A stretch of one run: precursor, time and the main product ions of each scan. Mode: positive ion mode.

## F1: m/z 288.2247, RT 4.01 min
86.0534   27
134.9764   20
144.0932   18
146.0577   12
159.0716   31
160.0842   16
172.0706   11
173.0801   27
174.0542   33
175.0678   74
176.0671   15
184.0824   16
186.0554   48
188.0803   35
189.0903   19
193.0729   15
198.0956   18
200.0744   25
201.0811   14
202.0914   17
203.1018   17
210.1013   20
212.1295   17
228.1476   17
257.1602   18
268.1903   14
270.1942   23
286.1823   100

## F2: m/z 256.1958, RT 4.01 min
90.0543   13
116.0315   20
130.0823   11
146.0585   30
159.0712   100
162.0662   19
172.0804   67
173.0858   20
174.0598   14
175.0625   17
176.0698   13
184.0807   38
185.0898   17
186.0660   48
188.0750   16
198.1004   10

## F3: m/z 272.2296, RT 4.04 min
120.0688   2
130.0790   2
145.0541   2
147.0617   2
158.0678   7
159.0731   100
160.0762   15
167.0727   4
168.0858   6
169.0949   3
172.0813   55
173.0860   11
174.0878   2
175.0682   9
184.0794   78
185.0854   42
186.0916   16
187.0905   2
188.0750   2
198.0937   5
199.1034   4
200.1116   3
202.0913   3
212.9194   2
213.1055   3
214.1266   3
228.0706   3
270.1906   99

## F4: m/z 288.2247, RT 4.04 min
130.0678   20
143.0934   18
146.0663   16
157.0583   21
159.0134   16
159.0777   100
161.0858   18
172.0753   18
173.0885   16
175.0670   68
176.0724   28
184.0750   20
185.0539   27
186.0626   50
187.0972   19
188.0742   55
189.0816   30
192.1882   22
198.0963   18
199.0885   16
201.0811   17
202.1247   18
212.1146   16
270.1900   34
284.0017   12
286.1892   83

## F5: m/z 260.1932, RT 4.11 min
146.0652   11
147.0726   19
159.0723   7
172.0804   3
174.0598   2
175.0676   100
176.0706   13
188.0758   20
189.0797   4
258.1902   15

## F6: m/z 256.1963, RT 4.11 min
104.0544   5
105.0450   5
130.0724   8
131.0804   4
133.0509   7
146.0621   8
147.0681   6
147.8205   4
148.0841   3
159.0727   100
160.0793   11
167.0706   6
172.0795   41
173.0871   14
174.0871   4
175.0681   43
176.0748   4
177.9443   3
184.0802   20
185.0856   13
186.0575   35
189.0820   5
198.0905   4
199.1069   5
201.1087   7
202.0952   4
204.1118   5
214.1609   5

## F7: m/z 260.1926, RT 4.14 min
146.0641   12
147.0717   24
159.0723   14
160.0775   5
172.0799   6
173.0801   2
175.0677   100
176.0697   19
177.0719   2
186.0595   5
187.0638   3
188.0756   24
189.0815   4
202.0873   3
258.1870   26

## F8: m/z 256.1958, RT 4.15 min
128.0547   7
130.0711   4
144.0472   6
147.0694   4
156.0852   6
158.0583   7
159.0732   100
160.0761   9
168.0885   11
172.0827   58
173.0885   7
175.0720   13
178.1396   5
184.0801   53
185.0896   42
186.0609   36
187.0623   4
188.0685   8
198.0965   4
201.0811   5
203.2017   7
214.0716   5

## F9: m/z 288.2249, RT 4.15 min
97.9944   11
130.0750   20
144.0472   12
155.0755   16
158.0634   22
159.0726   67
160.0761   23
162.0573   19
170.0993   10
171.0567   14
172.0775   27
173.0754   10
175.0683   70
176.0952   11
184.0784   37
185.0836   12
186.0600   40
188.0780   20
189.0815   22
196.0781   10
198.0971   37
199.1051   15
202.0999   10
216.1150   14
226.1334   12
240.9740   15
242.1628   14
286.1868   100

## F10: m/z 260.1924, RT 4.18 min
104.0544   2
115.0589   4
130.0719   7
131.0732   2
146.0620   22
147.0735   22
148.0787   5
154.0853   2
158.0640   3
159.0717   28
160.0712   7
162.0645   3
172.0810   18
173.0929   2
174.0630   3
175.0678   95
176.0693   8
177.0732   3
186.0617   15
187.0628   9
188.0749   23
189.0802   6
201.0800   2
202.0956   5
203.0842   2
209.1144   2
222.9502   2
258.1895   100

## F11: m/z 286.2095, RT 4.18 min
144.0476   16
146.0589   21
147.0713   27
158.0674   48
159.0741   64
160.0846   16
162.0616   11
170.1330   11
171.1071   11
172.0758   46
173.1011   11
175.0672   53
176.0787   16
183.0730   22
184.0807   50
185.0862   19
186.0632   100
188.0720   21
198.0944   77
200.0738   27
203.0932   17
212.1062   11
213.1091   11
214.1097   13
216.1127   11
268.1701   22
270.1822   22
284.2020   58

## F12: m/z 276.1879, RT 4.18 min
85.0396   4
146.0589   6
148.0764   7
159.0745   14
160.0762   15
161.0760   7
162.0504   7
163.0825   5
173.0805   7
175.0685   83
176.0757   21
177.0697   8
178.0550   6
186.1050   8
188.0732   13
189.0996   5
200.0796   6
202.0931   19
203.0932   6
230.1262   6
232.1418   5
258.1611   5
273.2106   29
274.0474   6
274.1885   100

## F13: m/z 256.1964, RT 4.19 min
131.0513   9
132.0456   11
144.0859   14
145.0515   9
146.0621   34
147.0710   17
158.0668   12
159.0750   78
160.0685   15
172.0804   93
174.0902   10
175.0681   63
184.0809   13
186.0605   100
188.0754   16
189.0869   10
200.0952   9
201.0907   10
212.0465   15

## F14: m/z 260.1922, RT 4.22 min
75.0539   4
93.0735   4
119.0726   4
130.0682   7
133.0584   3
146.0656   22
147.0717   25
148.0688   3
158.0749   2
159.0743   5
163.0664   4
172.0793   3
173.0807   4
175.0677   100
176.0728   17
184.0760   2
186.0630   40
187.0699   5
188.0753   35
189.0821   9
192.0652   3
195.0715   5
198.0922   3
200.0863   5
201.0728   5
202.0950   6
214.1683   2
258.1665   16

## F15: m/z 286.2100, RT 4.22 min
88.0816   9
98.1273   10
143.0702   12
146.0668   13
147.0714   11
158.0677   29
159.0710   100
160.0777   7
162.0569   31
172.0815   20
175.0706   40
183.0775   9
184.0802   24
185.0834   20
186.0655   25
189.0734   7
198.0995   45
199.0991   17
200.0664   9
201.0909   9
202.0891   9
210.1112   9
226.1214   7
227.1290   14
228.1484   9
244.1715   8
268.1737   8
284.2072   46

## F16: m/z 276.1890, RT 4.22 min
104.0545   5
146.0763   5
147.0712   21
159.0736   16
160.0791   16
161.0783   4
162.0505   5
172.0785   8
173.0807   5
174.0968   4
175.0677   49
176.0704   5
177.0699   5
186.0736   5
188.0786   16
189.0875   3
192.0652   5
202.0954   4
223.1694   4
273.2110   30
274.1887   100

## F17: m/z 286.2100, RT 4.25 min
130.0670   26
146.0637   17
155.0838   7
156.0914   11
158.0637   13
159.0721   100
162.0619   12
172.0759   22
174.0704   7
175.0662   52
176.0762   12
184.0807   29
185.0875   12
186.0681   11
187.0688   16
188.0782   21
189.0745   7
198.0977   35
200.0750   7
202.0912   6
210.1018   7
212.1045   6
226.1296   6
240.1402   7
247.1484   7
268.1701   6
270.1916   5
284.2035   43

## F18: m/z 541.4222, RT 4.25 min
172.0757   3
186.1050   5
245.1184   4
270.1889   100
271.1948   24
272.2031   75
273.2112   7
284.2065   4
294.1677   3

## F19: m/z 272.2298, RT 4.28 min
130.0729   2
145.0588   2
158.0639   3
159.0730   96
160.0751   20
168.0861   9
170.0661   2
172.0814   53
173.0854   14
175.0681   3
183.0738   2
184.0808   78
185.0872   43
186.0934   18
187.0987   3
198.0963   7
199.1004   3
270.1906   100

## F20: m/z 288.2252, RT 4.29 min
104.0544   6
118.0687   9
129.0740   11
145.0515   12
147.0697   19
158.0683   12
159.0719   80
160.0779   20
162.0586   30
172.0800   27
173.0934   8
175.0672   81
176.0721   31
183.0739   13
184.0811   21
185.0854   10
186.0691   42
188.0762   9
197.0884   9
198.0917   55
199.0979   11
201.1100   9
202.0847   6
212.1114   7
215.1362   6
241.1526   12
256.1473   7
286.1842   100

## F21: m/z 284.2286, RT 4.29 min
110.9059   8
130.0680   9
132.0455   18
144.0511   10
146.0666   18
150.0608   12
158.0619   21
159.0727   69
160.0806   12
162.0612   10
172.0796   26
174.0588   10
175.0675   19
178.0719   9
183.0739   26
184.0787   100
185.0860   23
186.0583   56
187.0627   8
188.0753   45
198.0974   32
201.0947   13
209.0866   10
210.0961   9
212.1155   9
223.9697   13
259.1608   11
282.1898   11

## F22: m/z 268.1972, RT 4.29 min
130.0699   2
158.0652   2
159.0728   30
160.0803   2
168.0853   17
172.0802   19
173.0863   5
184.0802   100
185.0872   55
186.0940   17
198.0949   12
199.1020   2
210.0930   3

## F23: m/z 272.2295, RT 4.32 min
130.0698   4
158.0656   4
159.0728   100
160.0756   16
168.0865   8
172.0798   45
173.0851   14
184.0800   52
185.0865   34
186.0936   13
187.0938   2
198.0973   5
199.1018   4
270.1910   97

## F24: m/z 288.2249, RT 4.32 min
91.0553   7
143.0777   7
145.0592   13
146.0589   9
147.0710   21
156.0856   10
158.0621   10
159.0725   100
162.0613   20
172.0808   20
174.0619   9
175.0669   56
176.0733   27
183.0719   12
184.0811   26
185.0922   12
186.0682   24
188.0715   20
190.0825   7
198.0987   20
200.1095   15
214.1307   13
224.8960   7
226.1308   18
230.1164   10
240.1441   13
270.1884   13
286.1902   70

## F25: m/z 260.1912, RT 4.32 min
116.0592   4
119.0794   6
130.0681   5
146.0703   11
147.0712   37
149.0708   6
154.0773   5
159.0700   6
161.0538   5
174.0630   4
175.0671   100
176.0711   8
186.0596   49
188.0707   8
189.0916   4
190.0865   4
191.8000   8
197.0884   5
198.1009   5
202.0970   6
258.1570   25

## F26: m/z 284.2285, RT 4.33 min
109.1077   19
144.0455   15
145.0668   14
146.0681   32
147.0775   16
156.0776   16
158.0587   21
159.0737   100
160.0804   39
162.0584   16
172.0840   67
175.0627   42
182.0958   16
184.0765   80
185.0825   49
186.0609   76
187.0540   18
188.0795   30
197.0884   19
198.0957   65
199.1013   24
201.0816   29
202.0808   21
210.0925   24
212.1114   18
226.1499   29
233.0458   18
282.2243   15

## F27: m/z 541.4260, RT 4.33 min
122.0327   3
143.0090   3
158.1068   3
159.1263   3
173.0972   2
184.0758   3
185.0890   5
186.0876   2
261.1705   3
270.1901   100
271.1956   22
272.2061   84
273.2079   14
273.7731   2
289.2144   3
360.1825   2
380.2330   3

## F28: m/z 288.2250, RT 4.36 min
92.0615   4
144.0708   5
146.0639   8
147.0745   7
158.0630   15
159.0714   84
160.0735   9
162.0589   39
172.0783   18
174.0591   15
175.0662   49
176.0757   11
177.0780   3
183.0708   14
184.0814   28
185.0851   13
186.0889   35
188.0751   11
189.0794   5
196.0784   5
198.0947   44
199.1087   13
200.0715   9
226.1219   9
240.1407   8
254.1516   7
268.1803   6
286.1878   100

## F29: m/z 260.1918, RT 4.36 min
111.1208   4
135.0803   7
144.0934   5
146.0639   12
147.0717   29
159.0619   9
162.0583   7
175.0671   100
176.0761   14
184.0757   9
186.0586   6
188.0794   19
189.0906   4
190.0912   6
197.0972   4
200.1425   6
202.0874   7
203.0930   9
258.1595   6

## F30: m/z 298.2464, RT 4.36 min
123.1194   9
158.0666   11
159.0711   100
160.0770   10
172.0801   71
173.0846   32
174.0900   17
177.0695   8
184.0843   24
186.0919   11
198.0962   8
210.0924   10
211.1037   15
212.1113   29
225.1062   11
296.2006   26

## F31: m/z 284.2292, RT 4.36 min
117.0570   10
144.0475   18
145.0546   10
146.0612   9
147.0712   22
153.0583   8
156.0919   8
158.0635   17
159.0716   51
160.0784   8
162.0583   25
172.0811   54
174.0557   25
175.0725   12
176.0720   21
183.0754   30
184.0806   50
185.0858   15
186.0590   44
189.0818   21
197.0704   8
198.0958   100
199.0951   14
202.0950   16
212.1113   17
226.1247   15
240.1521   10
244.1312   8

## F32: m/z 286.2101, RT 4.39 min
130.0681   17
144.0499   8
145.0551   7
146.0654   14
147.0703   15
148.0708   7
158.0652   35
159.0735   100
160.0760   16
162.0593   25
168.0856   7
172.0809   48
174.0586   12
175.0671   77
176.0758   14
182.1093   7
183.0705   19
184.0782   86
185.0849   15
186.0780   6
188.0753   31
189.0855   6
196.0820   14
198.0968   56
199.1000   8
200.1128   13
226.1227   8
284.2052   38

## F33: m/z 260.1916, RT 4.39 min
129.0668   6
131.0805   5
132.0455   5
133.0656   5
146.0749   6
147.0748   17
175.0652   100
176.0718   23
177.0782   7
186.0566   36
187.0622   13
188.0752   6
189.0813   6
200.0796   6
202.0862   7
238.2514   9
244.1713   7
258.1517   11

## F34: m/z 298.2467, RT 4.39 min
77.0436   12
130.0681   7
145.0592   8
159.0742   72
160.0776   31
161.0781   10
172.0813   100
173.0932   17
179.0856   8
183.0543   9
184.0813   18
186.1050   7
188.0754   8
196.0786   14
197.0974   7
198.0920   14
199.0980   11
202.1134   12
210.0978   11
212.1060   11
213.1246   18
215.2609   8
226.1308   12
242.1535   8
259.2068   8
266.1905   11
296.2113   36

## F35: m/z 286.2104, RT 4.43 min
146.0650   10
147.0762   8
157.0988   4
158.0667   28
159.0735   92
160.0795   25
162.0590   17
169.0956   6
172.0842   40
173.0893   21
174.0685   5
175.0671   71
176.0733   17
183.0775   9
184.0791   36
185.0858   14
186.0802   13
188.0766   26
189.0885   6
198.0977   29
199.1031   14
200.1074   6
202.0896   13
212.1085   12
226.1241   8
240.1702   4
284.0457   4
284.2067   100

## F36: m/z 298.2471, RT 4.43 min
91.0554   7
145.0364   6
146.0668   9
158.0670   11
159.0746   90
160.0816   17
172.0796   100
173.0862   39
174.0885   6
175.0629   10
183.0761   12
184.0674   11
185.0806   19
186.1044   8
198.1066   8
199.1073   7
202.1046   9
210.0921   18
211.1104   6
214.0658   11
215.1489   8
225.1162   7
227.1387   6
228.1485   6
260.1007   9
296.2010   51

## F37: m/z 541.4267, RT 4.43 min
185.0898   2
270.1912   100
271.1942   19
272.2082   50
273.2104   5

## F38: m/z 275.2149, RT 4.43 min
147.0697   3
159.0735   31
160.0757   21
161.0792   4
172.0818   10
173.0841   12
175.0684   5
186.0924   2
272.2071   61
273.2101   100

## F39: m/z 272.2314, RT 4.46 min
130.0707   3
158.0658   4
159.0735   100
160.0773   17
168.0854   5
172.0816   63
173.0862   11
184.0816   40
185.0867   21
186.0942   13
198.0971   3
270.1918   60

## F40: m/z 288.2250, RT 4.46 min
89.0414   5
130.0701   8
146.0639   20
147.0715   32
147.1374   5
158.0626   16
159.0709   43
160.0725   21
162.0598   20
164.9685   5
172.0812   31
175.0662   100
176.0733   20
179.9912   7
184.0730   9
185.0893   9
186.0659   51
187.0892   11
188.0723   14
189.0795   21
198.0952   8
199.1006   8
200.0814   6
202.0909   6
215.1303   8
270.1943   7
284.0029   14
286.1935   63

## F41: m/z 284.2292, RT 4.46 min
103.0492   12
146.0823   8
156.0859   10
159.0720   100
160.0849   8
168.0777   7
170.0668   13
172.0819   39
173.0888   34
174.0633   13
175.0697   21
184.0813   39
186.0643   74
188.0765   29
196.0878   8
197.1246   10
198.0975   25
199.1074   9
201.1091   10
202.0865   18
211.1012   11
212.1072   5
255.1083   8

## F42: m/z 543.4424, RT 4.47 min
270.1895   16
271.1923   4
272.2070   100
273.2087   14

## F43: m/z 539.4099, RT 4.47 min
184.0761   3
185.0200   2
185.0893   6
270.1926   80
270.9681   3
271.1878   11
272.2061   100
273.2076   13
351.3705   5
451.4919   4

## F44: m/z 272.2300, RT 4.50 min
130.0732   2
145.0558   2
158.0670   3
159.0732   100
160.0759   18
168.0862   9
172.0806   53
173.0854   14
184.0804   32
185.0853   19
186.0920   14
198.0958   4
270.1910   51

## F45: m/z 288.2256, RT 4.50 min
130.0681   3
133.0583   4
144.0509   9
144.9057   4
146.0600   6
147.0726   25
156.0972   4
158.0668   21
159.0725   89
160.0759   18
162.0582   24
172.0797   25
173.0849   8
174.0587   7
175.0686   100
176.0809   8
186.0812   11
187.1020   8
188.0736   41
189.0883   6
199.0981   3
200.0739   9
201.1049   4
202.0916   6
214.1296   5
215.1341   4
270.1849   13
286.1899   69

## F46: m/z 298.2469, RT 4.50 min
130.0609   4
145.0592   4
158.0684   7
159.0732   71
160.0770   18
162.0585   4
172.0819   100
173.0891   24
174.0929   5
175.0737   3
178.0550   3
183.0735   2
184.0733   9
185.0845   12
186.0992   11
189.0821   3
196.0819   4
197.0896   2
198.0941   15
199.1087   7
200.1135   3
206.0837   2
210.0976   10
211.1056   3
216.1409   2
241.0736   4
284.1743   2
296.2033   14

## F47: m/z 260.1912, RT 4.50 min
133.0583   17
146.0669   16
147.0750   42
158.0588   17
159.0781   15
172.0841   19
175.0677   100
176.0700   27
188.0776   26
189.0821   34
202.1134   15
203.1024   25
242.1536   21
258.1602   23

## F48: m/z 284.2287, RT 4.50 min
130.0681   11
147.0698   12
159.0706   100
160.0717   13
168.0857   11
169.0871   12
170.0582   8
171.0655   9
172.0826   47
173.0806   9
175.0691   38
176.0735   9
183.0697   9
184.0803   63
185.0878   46
186.0580   95
188.0809   51
189.0858   14
196.0876   10
198.1010   19
200.0995   10
201.0726   10
214.0842   11
215.1113   14
226.1355   11
230.1359   9
240.1343   15
258.2021   12

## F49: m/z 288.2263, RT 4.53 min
116.0576   4
130.0696   9
144.0496   6
146.0661   11
147.0714   15
158.0628   10
159.0725   100
160.0777   12
162.0560   15
172.0805   21
173.0869   4
174.0640   5
175.0665   64
176.0710   15
186.0882   31
187.0678   4
188.0745   25
189.0820   3
199.1026   3
200.0753   3
202.0908   6
214.1192   4
228.1452   3
270.1882   2
271.2015   3
286.1921   20

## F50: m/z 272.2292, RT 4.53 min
115.0656   2
116.0523   3
130.0724   6
131.0731   3
145.0566   5
159.0722   100
160.0754   23
166.0669   4
168.0831   10
170.0672   3
171.0653   6
172.0815   47
173.0889   6
174.0866   2
175.0695   15
177.0780   3
184.0801   47
184.2257   4
185.0869   36
186.0915   19
187.0906   6
188.0861   6
190.0911   2
198.0981   5
199.0934   5
212.1113   2
249.1061   3
270.1887   69

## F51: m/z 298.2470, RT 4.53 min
130.0723   2
144.0417   2
145.0599   3
154.0693   2
158.0623   4
159.0729   73
160.0713   8
172.0812   100
173.0847   18
183.0756   3
184.0788   19
185.0881   8
186.0958   10
197.0831   6
198.0939   11
199.0973   4
200.1106   4
201.1115   3
210.0965   8
211.1035   8
224.1094   3
226.1277   3
281.8898   2
296.2047   32

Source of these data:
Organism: Pseudomonas aeruginosa
Acquired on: microTOF LC
Strain: PA14
Extract: ethyl acetate/methanol
Genotype: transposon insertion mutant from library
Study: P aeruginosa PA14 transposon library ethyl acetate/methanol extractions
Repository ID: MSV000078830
